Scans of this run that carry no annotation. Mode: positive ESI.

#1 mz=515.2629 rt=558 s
515.263 Th, 100; 436.313 Th, 2; 435.305 Th, 3; 396.310 Th, 2; 395.313 Th, 5; 142.939 Th, 11

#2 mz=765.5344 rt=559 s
765.533 Th, 100; 515.251 Th, 4; 509.247 Th, 4; 185.075 Th, 4; 184.074 Th, 4

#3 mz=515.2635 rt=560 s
515.262 Th, 100; 435.305 Th, 3; 411.312 Th, 1; 396.317 Th, 2; 395.312 Th, 5; 391.284 Th, 1; 239.150 Th, 1; 177.112 Th, 2; 142.939 Th, 12; 133.087 Th, 2

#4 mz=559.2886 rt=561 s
559.288 Th, 100; 480.334 Th, 1; 479.330 Th, 4; 455.331 Th, 1; 440.344 Th, 1; 439.339 Th, 7; 391.283 Th, 1; 239.087 Th, 1; 151.033 Th, 1; 142.941 Th, 3

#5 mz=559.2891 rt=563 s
559.289 Th, 100; 479.334 Th, 3; 440.344 Th, 2; 439.339 Th, 8; 313.304 Th, 1; 312.296 Th, 1; 311.300 Th, 1; 199.131 Th, 1; 142.940 Th, 3; 133.085 Th, 2

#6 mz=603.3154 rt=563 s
603.314 Th, 100; 524.352 Th, 1; 523.357 Th, 2; 499.362 Th, 2; 484.369 Th, 2; 483.368 Th, 4

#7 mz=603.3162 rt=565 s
603.315 Th, 100; 600.392 Th, 2; 599.888 Th, 2; 523.362 Th, 2; 484.372 Th, 3; 483.366 Th, 7

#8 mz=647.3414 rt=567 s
647.341 Th, 100; 527.389 Th, 5; 177.113 Th, 1; 166.092 Th, 1; 133.090 Th, 1

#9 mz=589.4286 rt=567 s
589.428 Th, 100

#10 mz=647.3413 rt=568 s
647.340 Th, 100; 567.388 Th, 2; 528.396 Th, 1; 527.391 Th, 6; 210.115 Th, 1; 177.111 Th, 2; 133.085 Th, 2

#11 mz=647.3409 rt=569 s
647.342 Th, 100; 567.388 Th, 2; 529.398 Th, 1; 528.396 Th, 2; 527.392 Th, 5

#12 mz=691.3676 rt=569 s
691.368 Th, 100; 591.432 Th, 1; 590.430 Th, 1; 589.422 Th, 1; 572.420 Th, 1; 571.414 Th, 5; 367.193 Th, 1

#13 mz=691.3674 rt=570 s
691.366 Th, 100; 591.433 Th, 1; 572.429 Th, 1; 571.420 Th, 4

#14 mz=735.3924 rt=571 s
735.392 Th, 100; 733.452 Th, 1; 635.455 Th, 1; 634.457 Th, 2; 633.452 Th, 2; 616.445 Th, 1; 615.443 Th, 3; 379.282 Th, 3; 133.086 Th, 1

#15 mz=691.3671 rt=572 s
691.367 Th, 100; 591.438 Th, 1; 589.424 Th, 1; 572.422 Th, 2; 571.420 Th, 4; 133.088 Th, 1

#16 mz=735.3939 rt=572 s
735.394 Th, 100; 636.468 Th, 1; 635.456 Th, 3; 634.460 Th, 1; 633.449 Th, 1; 616.449 Th, 1; 615.446 Th, 3; 380.277 Th, 1; 379.281 Th, 4; 184.075 Th, 1

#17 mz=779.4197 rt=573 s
779.419 Th, 100; 679.488 Th, 5; 678.484 Th, 4; 659.470 Th, 2; 184.074 Th, 6

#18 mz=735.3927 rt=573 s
735.391 Th, 100; 733.478 Th, 2; 635.453 Th, 1; 615.445 Th, 2; 379.282 Th, 3

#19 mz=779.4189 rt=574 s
779.418 Th, 100; 691.366 Th, 2; 679.484 Th, 3; 678.480 Th, 3; 659.486 Th, 2; 184.074 Th, 7

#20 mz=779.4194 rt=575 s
779.419 Th, 100; 679.485 Th, 5; 678.479 Th, 4; 677.467 Th, 3; 659.463 Th, 3; 369.300 Th, 4; 285.277 Th, 3; 184.073 Th, 11

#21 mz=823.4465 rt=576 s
823.447 Th, 100; 722.506 Th, 9; 177.116 Th, 4

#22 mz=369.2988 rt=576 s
369.298 Th, 100; 353.397 Th, 3; 352.394 Th, 13; 283.257 Th, 4

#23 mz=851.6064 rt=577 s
851.604 Th, 100

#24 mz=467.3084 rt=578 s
467.308 Th, 100; 377.220 Th, 13; 177.110 Th, 9; 144.077 Th, 9

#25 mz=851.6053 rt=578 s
851.606 Th, 100; 173.153 Th, 2

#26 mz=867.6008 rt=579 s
867.600 Th, 100; 177.116 Th, 1

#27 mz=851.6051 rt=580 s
851.605 Th, 100; 808.005 Th, 4

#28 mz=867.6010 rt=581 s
867.604 Th, 100

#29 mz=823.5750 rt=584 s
823.575 Th, 100

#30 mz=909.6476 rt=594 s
909.647 Th, 100

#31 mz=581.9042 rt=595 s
421.235 Th, 18; 333.192 Th, 20; 283.265 Th, 100; 177.114 Th, 43; 166.089 Th, 24; 144.079 Th, 24; 133.087 Th, 73

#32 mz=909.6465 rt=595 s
909.649 Th, 100; 414.432 Th, 2

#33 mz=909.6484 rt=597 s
909.648 Th, 100; 415.433 Th, 3; 414.435 Th, 5; 396.419 Th, 2; 173.151 Th, 4

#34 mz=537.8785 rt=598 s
535.274 Th, 36; 498.285 Th, 42; 497.279 Th, 88; 479.350 Th, 59; 377.219 Th, 38; 333.190 Th, 65; 177.112 Th, 64; 166.087 Th, 43; 144.078 Th, 100; 133.087 Th, 94

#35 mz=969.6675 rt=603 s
969.668 Th, 100; 965.696 Th, 5

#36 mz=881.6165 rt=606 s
881.618 Th, 100; 877.667 Th, 2

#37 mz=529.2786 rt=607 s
529.277 Th, 100; 527.485 Th, 7; 526.485 Th, 7; 284.267 Th, 10; 283.264 Th, 33; 255.232 Th, 12; 227.201 Th, 19; 200.172 Th, 18; 199.170 Th, 29; 142.939 Th, 9

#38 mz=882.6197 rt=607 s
882.618 Th, 61; 881.616 Th, 100

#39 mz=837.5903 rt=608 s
837.589 Th, 100; 177.112 Th, 2

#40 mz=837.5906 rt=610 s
837.590 Th, 100; 133.087 Th, 2

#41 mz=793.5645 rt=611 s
793.564 Th, 100; 411.217 Th, 2; 184.076 Th, 1; 99.045 Th, 1

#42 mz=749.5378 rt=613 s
749.538 Th, 100; 746.589 Th, 1; 408.341 Th, 1; 184.077 Th, 1; 177.118 Th, 1

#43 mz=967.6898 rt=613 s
967.690 Th, 100; 411.202 Th, 2; 174.160 Th, 2; 173.156 Th, 2; 115.114 Th, 2

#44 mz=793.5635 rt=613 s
793.564 Th, 100; 184.070 Th, 4

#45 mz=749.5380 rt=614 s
749.537 Th, 100; 749.406 Th, 3

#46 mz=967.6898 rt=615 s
967.690 Th, 100; 173.154 Th, 3

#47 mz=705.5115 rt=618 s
705.511 Th, 100; 703.467 Th, 3; 184.073 Th, 3

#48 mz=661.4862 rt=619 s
661.487 Th, 100; 661.355 Th, 1

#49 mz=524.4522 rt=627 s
173.155 Th, 100

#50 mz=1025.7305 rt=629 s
1025.731 Th, 100; 174.155 Th, 2; 173.154 Th, 2; 115.111 Th, 2

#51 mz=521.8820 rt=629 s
173.156 Th, 100

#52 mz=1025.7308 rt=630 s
1025.730 Th, 100; 1021.778 Th, 2; 174.160 Th, 2; 173.153 Th, 2; 115.111 Th, 2

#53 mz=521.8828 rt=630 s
455.244 Th, 47; 429.280 Th, 42; 174.156 Th, 38; 173.153 Th, 100; 115.111 Th, 52

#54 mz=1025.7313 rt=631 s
1025.732 Th, 100; 1021.779 Th, 2; 174.155 Th, 2; 173.152 Th, 4

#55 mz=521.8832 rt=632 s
487.322 Th, 54; 485.337 Th, 57; 369.259 Th, 56; 173.153 Th, 100

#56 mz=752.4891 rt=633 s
752.488 Th, 100; 750.520 Th, 4; 421.240 Th, 4; 188.104 Th, 6; 177.113 Th, 5; 166.092 Th, 6; 144.077 Th, 9; 133.087 Th, 8

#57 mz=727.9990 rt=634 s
421.246 Th, 29; 377.213 Th, 37; 333.188 Th, 25; 221.139 Th, 33; 210.116 Th, 31; 188.107 Th, 31; 177.113 Th, 73; 166.090 Th, 61; 144.076 Th, 63; 133.085 Th, 100

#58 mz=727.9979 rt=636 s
421.237 Th, 28; 377.216 Th, 19; 210.116 Th, 20; 188.106 Th, 34; 177.114 Th, 61; 169.196 Th, 21; 166.089 Th, 88; 144.078 Th, 56; 133.086 Th, 100

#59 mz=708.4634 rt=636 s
708.461 Th, 100; 421.236 Th, 4; 377.214 Th, 6; 309.278 Th, 3; 232.128 Th, 3; 188.099 Th, 4; 177.111 Th, 7; 166.092 Th, 9; 144.077 Th, 5; 133.087 Th, 9

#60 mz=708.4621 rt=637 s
708.463 Th, 100; 377.211 Th, 3; 333.190 Th, 2; 311.304 Th, 2; 221.133 Th, 3; 188.103 Th, 5; 177.111 Th, 6; 166.090 Th, 4; 144.077 Th, 4; 133.086 Th, 3

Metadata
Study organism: Homo sapiens
Mass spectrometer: maXis
Health: no asthma
Material: child mattress dust
Study: Mattress Dust
Accession: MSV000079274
